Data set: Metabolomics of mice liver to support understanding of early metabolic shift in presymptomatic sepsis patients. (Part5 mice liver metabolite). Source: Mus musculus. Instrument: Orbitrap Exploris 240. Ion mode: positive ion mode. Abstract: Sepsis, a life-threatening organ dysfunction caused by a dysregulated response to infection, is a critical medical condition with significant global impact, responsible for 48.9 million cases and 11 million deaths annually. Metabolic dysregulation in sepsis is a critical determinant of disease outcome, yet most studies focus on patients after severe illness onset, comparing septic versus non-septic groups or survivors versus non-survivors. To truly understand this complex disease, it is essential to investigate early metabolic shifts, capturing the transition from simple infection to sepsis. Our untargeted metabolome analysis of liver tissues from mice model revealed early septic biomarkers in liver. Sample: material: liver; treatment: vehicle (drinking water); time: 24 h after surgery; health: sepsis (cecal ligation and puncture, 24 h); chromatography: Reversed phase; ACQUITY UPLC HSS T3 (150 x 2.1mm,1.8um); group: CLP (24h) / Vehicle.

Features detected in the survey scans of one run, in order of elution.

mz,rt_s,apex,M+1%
150.969,8,7.2e5,-
485.811,10,7.9e4,-
164.984,12,1.1e5,-
97.966,12,9.5e4,-
104.963,12,3.3e5,-
115.963,12,1.1e5,-
118.979,12,1.0e5,-
403.860,12,8.3e4,-
191.972,13,3.9e5,-
264.873,13,3.2e5,-
263.889,13,2.5e5,-
88.968,13,1.8e5,-
282.883,13,1.3e5,-
130.963,13,1.1e5,-
98.980,13,1.1e5,-
103.979,13,7.5e4,-
278.888,13,7.2e4,-
79.956,14,4.9e5,-
173.029,14,2.2e5,-
81.954,14,2.2e5,-
96.982,14,2.1e5,-
281.912,14,7.3e4,-
159.013,15,7.0e5,3
417.840,17,1.3e5,22
431.819,18,4.3e5,18
430.823,18,7.2e4,-
158.017,19,7.9e4,-
157.018,20,7.8e4,-
429.824,21,1.0e5,-
258.901,22,8.6e4,-
480.835,24,1.1e5,16
118.086,25,8.0e5,-
400.800,25,1.7e5,-
114.066,25,7.9e4,-
418.811,30,1.0e5,-
118.086,34,8.0e5,-
462.825,43,2.7e5,18
118.086,43,8.3e5,-
89.964,46,7.0e5,-
135.969,46,4.0e5,-
90.971,46,1.2e5,-
118.086,48,6.9e5,-
484.828,50,1.0e5,-
281.899,51,8.4e4,-
73.969,54,3.3e5,-
172.992,54,1.7e5,-
118.966,54,1.7e5,-
85.089,54,1.3e5,-
177.956,54,9.5e4,-
303.148,55,7.3e5,13
265.145,55,7.0e5,11
293.119,55,6.4e5,11
204.220,55,4.0e5,10
112.112,55,3.6e5,-
449.078,55,1.8e5,-
297.115,55,1.6e5,-
259.143,55,1.4e5,-
256.134,55,1.1e5,-
329.096,55,1.1e5,-
162.956,55,1.1e5,-
451.078,55,9.7e4,-
302.140,55,9.5e4,-
118.086,56,7.7e5,-
208.087,57,4.8e5,6
246.090,57,1.5e5,-
248.090,58,2.6e5,8
147.163,58,2.2e5,-
160.181,58,9.5e4,-
86.993,61,5.4e5,13
101.008,61,4.8e5,-
105.003,61,4.5e5,15
132.998,61,3.8e5,14
130.965,61,3.2e5,-
216.951,61,2.9e5,-
148.977,61,2.8e5,-
218.984,61,2.4e5,-
102.970,61,2.1e5,-
232.923,61,2.0e5,16
248.900,61,2.0e5,-
234.961,61,1.6e5,-
121.016,61,1.5e5,-
116.986,61,1.4e5,-
120.020,61,1.4e5,-
249.949,61,1.3e5,-
151.009,61,1.3e5,-
114.988,61,1.3e5,-
68.982,61,1.2e5,-
147.014,61,1.1e5,-
232.999,61,1.1e5,-
86.009,61,8.8e4,-
137.029,61,8.6e4,-
250.933,61,8.3e4,-
218.186,61,7.4e4,-
104.019,61,7.2e4,-
89.107,61,5.9e5,-
125.953,61,1.2e5,-
257.944,61,7.8e4,-
115.087,63,7.8e5,6
70.065,63,3.8e5,-
155.079,64,3.2e5,-
84.081,64,1.7e5,-
129.102,64,7.2e4,-
169.095,65,8.3e5,-
90.977,65,7.9e5,-
171.053,65,5.9e5,-
191.077,65,5.5e5,-
193.035,65,5.0e5,-
226.951,65,4.4e5,-
185.069,65,4.1e5,-
283.019,65,3.5e5,-
156.042,65,2.9e5,-
158.964,65,2.7e5,-
320.975,65,2.4e5,-
320.868,65,2.3e5,-
225.016,65,1.5e5,-
127.039,65,1.4e5,-
305.001,65,1.1e5,-
236.907,65,1.1e5,-
174.896,66,4.7e5,-
298.993,66,3.5e5,-
84.911,66,2.7e5,-
120.966,66,2.4e5,-
86.909,66,1.1e5,-
336.949,66,1.0e5,-
169.930,66,7.4e4,-
112.896,66,7.7e5,-
261.037,66,2.2e5,-
177.123,66,1.7e5,-
142.026,66,1.5e5,-
219.005,66,1.4e5,-
237.016,66,7.0e4,-
161.128,67,6.0e5,-
213.098,67,5.4e5,-
243.026,67,3.9e5,-
243.109,67,2.7e5,-
98.984,67,2.4e5,-
109.028,67,1.3e5,-
107.053,67,1.0e5,-
273.037,67,7.6e4,-
148.004,68,7.5e5,-
88.039,68,6.4e5,-
163.978,68,6.4e5,-
157.074,68,3.3e5,-
95.060,68,2.9e5,-
116.034,68,2.2e5,-
83.060,68,2.0e5,-
127.021,68,1.7e5,-
74.024,68,1.6e5,-
275.172,68,1.3e5,-
107.930,68,8.2e4,-
127.019,68,7.9e4,-
112.087,68,7.9e4,-
206.055,68,6.9e5,-
196.968,68,4.7e5,-
185.071,68,4.2e5,-
304.956,68,2.2e5,-
273.969,68,1.7e5,-
429.971,68,1.6e5,-
197.952,68,1.6e5,-
363.007,68,1.4e5,-
325.001,68,1.1e5,-
248.160,68,1.1e5,-
331.070,68,9.2e4,-
204.087,68,9.1e4,-
367.139,69,5.7e5,-
125.000,69,3.8e5,-
216.063,69,3.5e5,-
283.998,69,2.2e5,-
218.150,70,6.3e5,-
175.144,70,6.1e5,-
110.027,70,4.3e5,-
291.166,70,1.5e5,-
189.980,70,3.2e5,-
560.079,70,2.1e5,-
101.071,71,4.6e5,-
169.058,71,2.8e5,-
247.001,71,2.1e5,-
326.108,71,1.9e5,-
148.074,71,1.3e5,-
118.966,71,8.9e4,-
257.124,71,8.2e4,-
74.060,72,6.9e5,-
89.964,72,5.7e5,-
227.114,72,2.4e5,-
257.247,72,1.5e5,-
179.055,72,1.1e5,-
115.039,72,9.8e4,-
132.065,72,2.1e5,-
119.118,72,1.7e5,-
172.992,72,1.4e5,-
247.058,72,9.4e4,-
260.135,72,8.3e4,-
332.193,72,7.4e4,-
280.092,73,8.2e5,-
296.066,73,6.2e5,-
153.092,73,5.6e5,-
164.109,73,4.6e5,-
210.134,73,2.4e5,-
178.107,73,1.5e5,-
135.081,73,1.3e5,-
76.076,73,1.2e5,-
109.076,73,8.1e4,-
284.106,74,7.8e5,-
124.087,74,7.7e5,-
180.087,74,7.4e5,-
154.134,74,3.0e5,-
247.985,74,2.5e5,-
280.995,74,2.4e5,-
145.050,74,2.4e5,-
163.060,74,2.2e5,-
85.028,74,2.2e5,-
232.141,74,2.0e5,-
308.151,74,1.9e5,-
140.143,74,1.9e5,-
234.108,74,1.5e5,-
163.112,74,8.3e4,-
127.039,74,7.9e4,-
106.086,74,7.7e4,-
162.076,74,7.4e4,-
276.155,74,7.3e4,-
219.027,74,6.0e5,-
383.116,74,3.3e5,-
160.097,75,7.5e5,-
90.091,76,1.3e5,-
89.964,76,5.7e5,-
99.044,76,7.5e4,-
237.181,77,7.1e5,-
156.042,77,2.9e5,-
119.959,77,1.7e5,-
310.113,77,1.5e5,-
219.170,77,1.2e5,-
72.961,77,1.1e5,-
73.969,78,3.6e5,-
140.068,78,1.4e5,-
163.940,78,1.1e5,-
239.149,78,9.0e4,-
505.831,78,8.3e4,-
146.938,78,7.4e4,-
166.053,78,4.1e5,-
159.076,78,2.3e5,-
233.063,78,2.3e5,-
210.097,78,2.2e5,-
228.108,78,1.3e5,-
263.889,78,1.1e5,-
249.037,78,9.9e4,-
148.097,78,7.6e4,-
168.087,79,6.6e5,-
150.076,79,2.4e5,-
146.081,79,1.8e5,-
189.016,79,1.4e5,-
164.128,79,8.2e4,-
132.066,79,8.0e4,-
186.076,80,8.0e5,-
198.089,80,7.0e5,-
260.053,80,6.7e5,7
133.050,80,1.4e5,-
203.223,80,1.1e5,-
196.170,80,7.2e4,-
222.097,80,6.5e5,-
138.055,80,3.7e5,-
168.066,80,2.9e5,-
218.113,80,1.9e5,-
114.066,80,7.5e4,-
144.102,82,3.9e5,-
69.034,82,3.7e5,-
159.051,82,2.9e5,-
116.045,82,2.1e5,-
192.979,82,8.7e5,-
181.033,82,2.3e5,-
313.310,82,2.1e5,-
292.904,82,1.4e5,-
140.069,82,9.6e4,-
69.137,83,8.9e5,-
172.166,83,7.4e5,-
111.148,83,6.1e5,-
68.130,83,1.5e5,-
158.962,83,1.4e5,-
66.116,83,1.3e5,-
114.055,83,1.2e5,-
159.946,83,1.1e5,-
163.109,84,9.3e5,-
203.086,84,3.8e5,-
90.948,84,1.0e5,-
188.176,84,2.6e5,-
129.066,84,1.8e5,-
304.162,86,8.6e4,-
73.969,87,3.3e5,-
258.110,87,7.5e4,-
222.097,88,5.2e5,-
215.995,88,2.7e5,-
117.068,88,2.0e5,-
262.001,88,2.0e5,-
161.092,88,1.9e5,-
138.052,88,1.2e5,-
120.066,89,1.6e5,-
175.071,89,7.5e4,-
189.135,90,6.8e5,-
173.042,90,6.0e5,-
69.045,90,5.4e5,-
168.087,90,3.0e5,-
260.053,90,3.0e5,-
126.055,90,2.5e5,-
150.076,90,1.4e5,-
249.064,90,9.0e4,-
465.169,90,9.0e4,-
104.107,91,8.0e5,-
168.066,91,7.5e5,9
192.123,92,2.5e5,-
269.116,92,2.4e5,-
177.956,92,1.6e5,-
147.076,92,1.4e5,-
133.074,93,8.3e5,-
162.956,93,6.2e5,-
188.128,93,4.1e5,-
246.181,93,3.6e5,-
73.969,93,3.4e5,-
97.028,93,2.8e5,-
100.076,93,2.8e5,-
87.044,93,2.7e5,-
252.144,93,2.5e5,-
163.940,93,2.4e5,-
186.112,93,2.0e5,-
191.103,93,1.9e5,-
134.961,93,1.8e5,-
232.002,93,1.6e5,-
111.055,93,1.4e5,-
72.961,93,1.1e5,-
196.064,93,1.0e5,-
127.050,93,1.0e5,-
322.879,93,8.9e4,-
146.937,93,8.1e4,-
181.951,93,7.6e4,-
157.061,93,5.6e5,-
172.992,93,1.7e5,-
201.087,93,1.5e5,-
292.103,94,1.0e5,-
255.145,94,1.0e5,-
80.049,95,3.1e5,-
169.097,95,1.0e5,-
152.071,95,8.6e4,-
84.044,96,2.8e5,-
73.969,96,2.7e5,-
186.106,96,7.2e5,8
132.102,96,6.7e5,6
292.018,96,2.1e5,-
521.106,96,1.1e5,-
294.016,96,1.1e5,-
171.076,97,2.3e5,-
260.124,97,1.1e5,-
277.103,97,1.0e5,-
259.092,97,7.4e4,-
161.092,98,2.8e5,-
246.091,98,7.1e4,-
175.108,99,1.2e5,-
217.118,99,1.0e5,-
89.964,101,6.4e5,-
260.172,101,1.0e5,-
203.223,102,1.1e5,-
131.118,102,9.2e4,-
190.144,104,2.5e5,8
95.060,104,1.7e5,-
189.123,104,1.1e5,-
248.113,104,7.3e4,-
79.956,104,1.1e5,-
302.067,105,1.3e5,-
204.147,105,1.3e5,-
80.049,106,7.5e5,-
281.107,106,1.4e5,-
187.108,107,2.9e5,8
462.825,107,1.3e5,19
232.129,107,8.4e4,-
317.193,107,7.0e4,-
484.828,107,7.6e4,-
278.117,108,2.3e5,-
253.129,109,9.0e4,-
101.060,109,3.6e5,-
218.011,109,3.2e5,-
73.969,109,2.8e5,-
363.151,109,2.4e5,-
255.098,109,2.4e5,-
177.087,111,1.6e5,-
278.153,111,1.4e5,17
212.103,111,1.2e5,-
418.157,112,3.8e5,16
144.048,112,4.7e5,-
260.172,112,3.8e5,-
119.959,112,1.3e5,-
104.071,112,1.3e5,-
305.182,112,1.0e5,-
163.060,112,8.4e4,-
395.411,113,9.1e4,-
80.053,113,8.2e4,-
431.818,113,7.6e4,23
245.113,113,7.6e4,-
256.275,114,4.4e5,-
167.091,114,3.1e5,7
140.143,114,2.1e5,-
383.105,114,2.0e5,-
282.290,114,9.5e4,-
205.118,114,2.7e5,-
